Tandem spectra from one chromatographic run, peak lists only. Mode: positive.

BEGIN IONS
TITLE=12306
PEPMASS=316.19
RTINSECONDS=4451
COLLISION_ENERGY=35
111.932 2
137.085 5
163.143 2
171.007 3
175.132 2
178.972 3
180.130 3
181.112 4
187.094 2
189.156 7
199.172 3
203.140 19
213.142 13
231.085 100
270.312 2
298.219 4
299.079 3
301.265 2
END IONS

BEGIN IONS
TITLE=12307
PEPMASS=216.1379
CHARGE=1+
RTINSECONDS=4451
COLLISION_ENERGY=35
85.969 22
86.966 9
112.008 5
112.960 3
130.959 100
132.005 82
173.098 1
189.006 2
199.055 4
END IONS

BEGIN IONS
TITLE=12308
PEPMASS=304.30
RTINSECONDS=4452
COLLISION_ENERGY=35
90.926 100
165.185 19
168.139 5
169.009 11
183.137 7
210.922 10
218.852 22
241.145 10
244.197 11
258.200 8
260.102 8
268.962 20
273.186 34
273.807 23
276.253 41
286.242 35
287.331 21
295.099 25
END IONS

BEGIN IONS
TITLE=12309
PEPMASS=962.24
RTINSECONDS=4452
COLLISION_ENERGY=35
389.854 20
565.090 32
702.327 100
763.700 75
839.617 39
841.314 81
845.125 54
877.232 17
915.907 27
916.713 44
917.738 29
930.433 46
935.086 71
END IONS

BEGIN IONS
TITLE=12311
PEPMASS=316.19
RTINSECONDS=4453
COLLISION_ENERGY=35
112.152 3
148.180 2
162.852 1
167.068 1
170.963 3
175.138 1
180.230 2
181.133 10
189.111 11
191.901 2
193.095 2
203.152 19
213.100 12
231.079 100
272.188 2
285.092 1
298.348 2
299.142 5
END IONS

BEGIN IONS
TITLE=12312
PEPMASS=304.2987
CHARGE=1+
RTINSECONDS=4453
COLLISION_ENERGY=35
90.907 30
97.116 7
137.915 11
148.970 9
153.182 20
158.941 18
167.093 5
215.037 17
220.873 9
234.135 12
256.267 24
258.058 10
262.941 100
263.925 7
272.811 20
280.875 25
286.786 65
292.071 44
END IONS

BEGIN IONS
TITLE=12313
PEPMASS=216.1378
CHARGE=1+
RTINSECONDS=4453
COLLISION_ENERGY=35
86.008 19
87.006 8
111.945 5
113.020 2
130.928 100
131.982 86
199.059 2
END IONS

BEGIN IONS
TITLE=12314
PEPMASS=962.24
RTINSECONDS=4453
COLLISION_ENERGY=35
417.794 18
451.164 32
619.505 56
745.094 22
903.307 21
914.445 79
918.274 17
924.134 32
943.690 100
944.339 62
END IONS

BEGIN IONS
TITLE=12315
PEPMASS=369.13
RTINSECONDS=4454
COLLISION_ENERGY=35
134.970 2
142.885 1
165.020 17
183.115 2
202.802 2
215.229 2
217.270 7
232.127 3
246.924 3
284.020 2
295.005 4
299.023 1
323.320 3
327.223 4
337.240 3
341.315 3
351.173 100
354.146 2
END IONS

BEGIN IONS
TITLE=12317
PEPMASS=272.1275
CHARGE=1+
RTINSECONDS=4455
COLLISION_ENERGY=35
134.979 4
173.087 2
201.100 100
203.154 2
END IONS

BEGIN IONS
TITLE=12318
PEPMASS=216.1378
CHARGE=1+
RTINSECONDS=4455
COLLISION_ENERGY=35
86.003 17
87.055 12
112.006 3
112.958 2
130.922 76
131.948 100
142.932 1
173.126 3
199.188 5
END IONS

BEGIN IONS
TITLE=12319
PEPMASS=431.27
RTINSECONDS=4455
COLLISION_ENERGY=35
216.218 100
235.180 4
259.241 5
290.869 4
318.065 12
367.224 4
371.333 7
381.122 3
385.157 9
388.157 6
389.126 4
397.177 6
399.259 4
402.134 5
403.386 6
412.468 5
413.283 11
414.145 7
END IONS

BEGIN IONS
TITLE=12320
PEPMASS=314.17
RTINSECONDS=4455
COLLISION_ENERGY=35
112.046 8
164.073 2
169.153 2
201.117 2
229.097 100
231.156 1
265.153 1
278.291 7
283.229 1
295.252 8
296.139 18
297.264 4
END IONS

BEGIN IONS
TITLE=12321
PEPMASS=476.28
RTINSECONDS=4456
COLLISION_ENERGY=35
335.281 100
345.397 1
458.149 8
459.242 2
END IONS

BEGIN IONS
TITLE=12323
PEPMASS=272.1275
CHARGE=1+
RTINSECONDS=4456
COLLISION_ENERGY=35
135.004 4
173.052 2
201.074 100
203.142 2
END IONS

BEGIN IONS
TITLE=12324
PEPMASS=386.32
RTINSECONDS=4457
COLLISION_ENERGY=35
114.031 2
144.155 2
167.089 3
196.900 5
225.084 15
272.260 7
273.181 20
327.305 100
337.073 3
340.198 2
350.766 2
354.307 4
355.218 2
357.175 3
368.212 10
369.204 2
371.028 4
372.325 2
END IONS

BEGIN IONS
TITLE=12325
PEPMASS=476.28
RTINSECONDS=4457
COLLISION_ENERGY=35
335.315 100
458.247 7
END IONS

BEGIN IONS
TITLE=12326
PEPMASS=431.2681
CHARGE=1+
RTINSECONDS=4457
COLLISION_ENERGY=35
216.160 100
253.242 4
275.118 4
277.165 4
287.258 4
318.159 27
321.925 3
324.897 3
343.823 4
358.294 5
371.411 5
381.118 6
385.076 7
387.300 6
395.120 3
399.295 5
413.308 30
414.308 8
END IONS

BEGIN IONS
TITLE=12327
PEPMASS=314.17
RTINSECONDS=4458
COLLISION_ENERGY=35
111.951 6
164.010 2
177.063 2
187.078 2
216.208 1
229.085 100
278.334 5
296.250 21
297.161 2
307.261 2
END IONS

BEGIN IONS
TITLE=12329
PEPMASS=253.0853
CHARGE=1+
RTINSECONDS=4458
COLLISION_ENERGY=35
106.916 3
125.083 4
137.056 4
151.072 100
152.038 8
157.116 4
167.045 6
169.039 3
179.064 4
182.065 2
193.184 3
194.955 5
206.944 4
225.059 30
226.046 4
235.085 19
238.145 13
239.047 10
END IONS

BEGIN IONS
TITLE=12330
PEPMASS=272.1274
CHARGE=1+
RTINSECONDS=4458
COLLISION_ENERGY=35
135.055 3
173.072 2
201.017 100
202.975 3
END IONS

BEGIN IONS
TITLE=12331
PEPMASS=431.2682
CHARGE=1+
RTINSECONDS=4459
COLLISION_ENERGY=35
216.102 100
241.296 3
259.261 3
270.244 2
277.110 3
317.306 8
318.346 6
321.059 8
341.326 2
381.818 2
385.104 4
386.253 2
389.128 6
395.437 8
399.245 6
413.287 15
416.090 5
416.988 8
END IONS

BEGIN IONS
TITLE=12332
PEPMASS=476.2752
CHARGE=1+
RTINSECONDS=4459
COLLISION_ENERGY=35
335.314 100
458.316 5
END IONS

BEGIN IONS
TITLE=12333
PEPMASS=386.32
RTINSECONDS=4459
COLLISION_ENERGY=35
224.867 16
231.067 2
232.183 4
272.264 13
273.159 29
281.186 3
327.290 100
337.113 4
342.939 2
344.044 3
350.157 2
354.195 4
355.228 7
356.349 8
368.365 16
369.160 10
371.204 9
372.229 2
END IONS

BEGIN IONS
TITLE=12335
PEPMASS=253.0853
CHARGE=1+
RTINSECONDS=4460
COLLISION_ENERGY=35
85.984 2
95.124 3
129.097 8
139.120 3
150.966 100
152.039 10
164.880 2
169.200 2
179.177 2
182.192 2
185.193 11
197.049 6
216.997 2
225.132 12
235.168 9
238.000 10
238.999 5
251.190 4
END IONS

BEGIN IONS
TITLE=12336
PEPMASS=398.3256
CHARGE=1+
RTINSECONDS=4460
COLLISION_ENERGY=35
135.059 5
144.065 5
149.118 6
153.123 7
163.107 4
167.058 5
181.230 6
219.169 47
227.082 8
237.209 54
241.066 10
255.120 28
269.204 24
283.237 35
297.160 17
339.235 100
354.365 6
366.159 5
END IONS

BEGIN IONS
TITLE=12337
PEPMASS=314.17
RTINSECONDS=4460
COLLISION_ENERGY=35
112.005 8
176.974 2
187.088 1
197.093 1
201.048 2
227.062 1
229.135 100
253.988 1
272.810 1
278.313 6
282.927 3
295.196 9
296.178 27
297.155 3
END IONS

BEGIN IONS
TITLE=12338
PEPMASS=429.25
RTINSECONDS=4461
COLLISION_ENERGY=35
225.169 1
267.233 1
271.071 1
287.282 2
299.255 1
301.073 3
316.295 100
369.264 4
383.287 2
384.972 2
397.258 2
401.180 1
410.700 3
411.487 7
414.204 2
415.296 1
END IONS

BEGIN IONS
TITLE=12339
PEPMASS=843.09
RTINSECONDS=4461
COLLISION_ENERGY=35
559.321 17
562.512 28
651.001 23
666.795 23
667.593 26
694.650 51
705.490 33
729.362 30
762.572 41
769.386 55
771.144 37
798.179 16
799.736 76
809.092 74
810.447 31
818.829 40
824.398 31
825.142 100
END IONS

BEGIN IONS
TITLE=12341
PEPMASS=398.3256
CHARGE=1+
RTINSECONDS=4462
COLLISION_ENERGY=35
136.907 5
148.968 28
153.126 5
156.900 16
160.929 6
163.109 11
181.059 11
219.149 26
237.232 93
241.169 24
255.055 40
269.105 33
283.169 25
297.065 8
328.384 5
339.303 100
352.220 7
354.307 14
END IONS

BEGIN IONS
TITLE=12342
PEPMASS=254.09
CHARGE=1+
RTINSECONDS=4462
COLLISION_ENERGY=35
103.025 18
135.014 8
151.000 100
151.986 74
153.149 27
164.994 26
167.177 14
169.174 32
196.056 9
196.876 15
198.039 38
208.175 12
220.152 7
226.243 16
227.105 11
236.114 40
238.073 43
245.267 11
END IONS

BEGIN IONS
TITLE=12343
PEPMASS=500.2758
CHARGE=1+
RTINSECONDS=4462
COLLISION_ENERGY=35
359.350 100
387.196 2
415.096 1
481.488 1
482.274 7
483.222 1
END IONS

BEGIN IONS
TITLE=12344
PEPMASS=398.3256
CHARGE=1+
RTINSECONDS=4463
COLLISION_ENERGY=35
123.007 10
167.172 8
196.095 13
213.122 10
219.151 19
220.190 18
230.001 13
238.118 16
242.062 10
269.071 24
325.304 10
340.104 100
340.948 13
367.390 9
368.087 10
371.213 9
381.379 43
390.822 16
END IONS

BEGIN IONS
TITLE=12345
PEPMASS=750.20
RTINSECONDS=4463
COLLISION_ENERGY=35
310.920 48
313.265 26
419.189 79
430.196 36
469.401 59
490.100 54
491.308 68
569.119 46
579.013 37
618.543 32
626.434 29
638.737 24
675.357 71
703.470 32
705.806 26
714.400 100
715.535 31
731.707 56
END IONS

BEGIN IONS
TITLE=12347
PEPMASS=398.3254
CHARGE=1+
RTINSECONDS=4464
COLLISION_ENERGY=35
149.117 10
153.193 8
157.008 12
162.910 7
181.088 15
213.073 11
219.237 66
227.201 7
237.263 65
241.241 19
255.239 21
269.087 19
283.079 18
297.264 8
308.723 5
339.169 100
354.385 8
380.192 7
END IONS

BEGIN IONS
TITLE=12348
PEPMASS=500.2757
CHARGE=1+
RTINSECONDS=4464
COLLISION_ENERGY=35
173.169 1
211.223 2
267.302 2
359.246 100
439.169 2
449.336 2
453.115 2
457.560 1
468.107 3
482.280 7
483.405 2
END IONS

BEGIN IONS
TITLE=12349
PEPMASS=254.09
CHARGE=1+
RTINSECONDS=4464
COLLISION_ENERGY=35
102.943 5
129.036 4
151.067 100
152.022 32
179.080 5
193.997 7
195.214 11
198.062 6
211.017 6
213.013 6
217.000 4
218.088 10
224.147 5
225.182 5
235.114 14
236.178 26
238.124 11
239.162 6
END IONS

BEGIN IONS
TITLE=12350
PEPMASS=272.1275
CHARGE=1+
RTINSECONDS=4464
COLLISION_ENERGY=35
134.986 3
135.985 5
173.022 1
173.927 2
201.028 37
202.033 100
204.141 3
236.837 1
241.212 2
245.244 1
255.108 7
END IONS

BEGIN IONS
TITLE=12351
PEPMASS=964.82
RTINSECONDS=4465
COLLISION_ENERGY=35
414.886 49
619.111 55
661.861 93
878.612 17
937.622 100
953.271 73
END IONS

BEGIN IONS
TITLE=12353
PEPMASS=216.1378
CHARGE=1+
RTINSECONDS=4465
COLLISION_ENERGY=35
86.036 13
112.017 2
130.907 100
END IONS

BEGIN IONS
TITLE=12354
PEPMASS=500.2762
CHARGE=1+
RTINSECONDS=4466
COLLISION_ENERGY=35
351.104 2
359.292 100
455.203 1
482.272 12
END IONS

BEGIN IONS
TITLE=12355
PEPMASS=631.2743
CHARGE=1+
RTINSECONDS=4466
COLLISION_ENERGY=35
416.234 15
432.272 3
434.282 14
581.311 100
582.584 1
595.256 1
599.369 96
612.626 8
613.230 69
619.425 1
END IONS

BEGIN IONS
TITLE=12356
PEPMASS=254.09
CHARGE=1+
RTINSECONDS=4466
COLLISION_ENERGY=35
150.973 100
151.972 24
164.110 3
165.050 4
169.887 4
179.229 6
182.214 4
183.112 5
197.206 12
205.984 3
217.982 9
224.955 16
226.270 4
235.177 9
236.127 34
237.948 21
239.034 11
245.795 4
END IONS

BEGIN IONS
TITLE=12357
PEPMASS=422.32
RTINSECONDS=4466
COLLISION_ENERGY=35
121.165 19
145.020 14
156.992 17
161.046 15
177.155 18
219.256 31
228.181 17
233.055 19
243.277 81
261.281 28
265.208 23
272.218 14
279.191 19
337.241 15
373.272 26
391.282 38
403.972 100
405.320 31
END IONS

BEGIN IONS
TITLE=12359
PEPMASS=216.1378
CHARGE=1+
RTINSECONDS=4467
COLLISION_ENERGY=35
85.927 15
103.025 1
111.995 5
130.922 100
END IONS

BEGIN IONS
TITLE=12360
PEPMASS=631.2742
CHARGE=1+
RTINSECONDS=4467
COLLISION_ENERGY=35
416.230 10
432.327 4
434.249 9
477.796 1
577.819 2
581.389 67
599.365 100
612.513 15
613.150 38
END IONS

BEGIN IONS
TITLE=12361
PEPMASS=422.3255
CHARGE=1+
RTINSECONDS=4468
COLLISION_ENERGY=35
131.061 29
149.174 25
163.098 17
177.222 18
187.096 21
219.226 60
223.150 17
228.076 19
241.228 35
243.171 100
255.082 18
261.167 25
328.939 18
337.205 36
355.249 34
404.214 81
405.097 35
413.337 32
END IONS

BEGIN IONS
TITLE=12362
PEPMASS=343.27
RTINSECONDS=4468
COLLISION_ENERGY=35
211.018 1
247.291 2
283.184 2
297.140 2
301.012 2
307.271 4
325.267 100
END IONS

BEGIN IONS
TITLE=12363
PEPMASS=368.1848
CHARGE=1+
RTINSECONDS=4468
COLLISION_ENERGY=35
120.893 22
134.989 13
135.886 6
137.965 26
187.160 5
193.837 4
213.023 33
217.161 4
229.979 6
231.042 100
246.206 28
301.357 7
305.259 4
305.968 4
327.041 13
349.985 21
350.943 8
353.275 10
END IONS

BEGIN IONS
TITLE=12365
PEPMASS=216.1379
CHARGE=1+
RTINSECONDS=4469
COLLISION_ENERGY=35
86.017 16
112.013 2
131.049 100
END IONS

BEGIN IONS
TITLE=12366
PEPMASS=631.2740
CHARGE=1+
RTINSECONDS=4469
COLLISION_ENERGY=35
416.189 13
432.436 4
434.237 14
480.310 1
581.342 100
599.345 99
613.034 61
END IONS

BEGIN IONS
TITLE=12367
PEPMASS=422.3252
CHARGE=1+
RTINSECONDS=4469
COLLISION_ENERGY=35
135.100 17
145.115 18
151.172 17
173.015 36
177.064 28
187.113 25
215.018 18
217.149 34
219.200 100
243.230 42
337.361 28
353.080 14
373.146 34
375.333 30
391.063 35
403.255 20
404.249 75
405.105 60
END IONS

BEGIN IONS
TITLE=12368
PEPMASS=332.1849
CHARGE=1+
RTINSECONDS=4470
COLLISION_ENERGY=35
134.960 24
140.063 5
146.933 1
151.155 1
161.850 1
187.078 9
210.208 2
222.908 1
224.019 2
229.126 32
247.183 12
272.236 1
281.730 1
297.029 2
301.015 2
302.807 4
314.198 100
315.283 1
END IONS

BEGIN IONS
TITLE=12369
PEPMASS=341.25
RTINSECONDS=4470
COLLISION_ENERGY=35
133.096 1
135.136 1
142.996 2
241.217 1
257.295 1
285.279 3
298.889 2
300.029 1
305.361 3
309.295 2
313.376 2
323.354 100
324.352 4
END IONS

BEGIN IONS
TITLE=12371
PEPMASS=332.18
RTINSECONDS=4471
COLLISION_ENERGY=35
108.047 1
123.165 1
135.040 24
160.931 2
187.224 5
190.012 2
210.181 4
227.911 2
229.100 29
246.086 1
246.938 3
273.225 1
282.906 3
314.207 100
END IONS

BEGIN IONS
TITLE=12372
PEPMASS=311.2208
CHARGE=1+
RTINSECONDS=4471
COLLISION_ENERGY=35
125.103 1
151.105 2
153.142 1
161.209 1
168.990 2
188.969 3
211.213 5
267.315 2
277.139 26
281.225 11
295.265 100
296.275 2
299.236 6
END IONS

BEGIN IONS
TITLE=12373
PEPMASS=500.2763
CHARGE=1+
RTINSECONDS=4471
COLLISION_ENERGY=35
171.203 2
180.918 1
186.092 1
202.045 3
300.048 2
311.145 5
347.091 1
359.335 28
360.265 100
388.326 4
430.400 5
438.949 3
452.920 2
469.341 1
470.427 2
483.308 11
484.430 2
492.350 3
END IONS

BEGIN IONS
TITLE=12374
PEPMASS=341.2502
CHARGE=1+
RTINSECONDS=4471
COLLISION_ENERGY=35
101.132 1
137.163 2
146.186 3
215.006 1
247.113 1
294.368 1
307.174 4
312.193 1
325.349 100
328.302 6
END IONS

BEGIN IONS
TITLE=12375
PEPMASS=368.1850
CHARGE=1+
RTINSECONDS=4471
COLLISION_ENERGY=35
120.941 15
134.940 11
138.045 28
183.054 5
187.139 4
201.174 4
213.031 25
217.052 3
231.091 100
246.202 20
248.235 3
270.171 6
322.287 3
323.081 2
332.676 3
349.927 9
350.779 4
351.407 3
END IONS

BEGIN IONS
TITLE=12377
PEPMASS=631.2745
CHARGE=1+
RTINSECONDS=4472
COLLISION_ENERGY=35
416.299 6
417.462 3
432.480 3
433.387 4
434.320 4
435.314 14
506.325 1
547.487 2
564.271 2
568.909 2
581.274 4
582.341 100
586.525 1
599.615 15
600.294 84
613.426 10
614.201 58
626.970 1
END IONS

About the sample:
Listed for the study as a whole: food metagenome, blank sample
Mass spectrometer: LTQ-FT (Thermo Fisher Scientific)
Sample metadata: food: Pork sausage Vienna; organism: food metagenome
Study: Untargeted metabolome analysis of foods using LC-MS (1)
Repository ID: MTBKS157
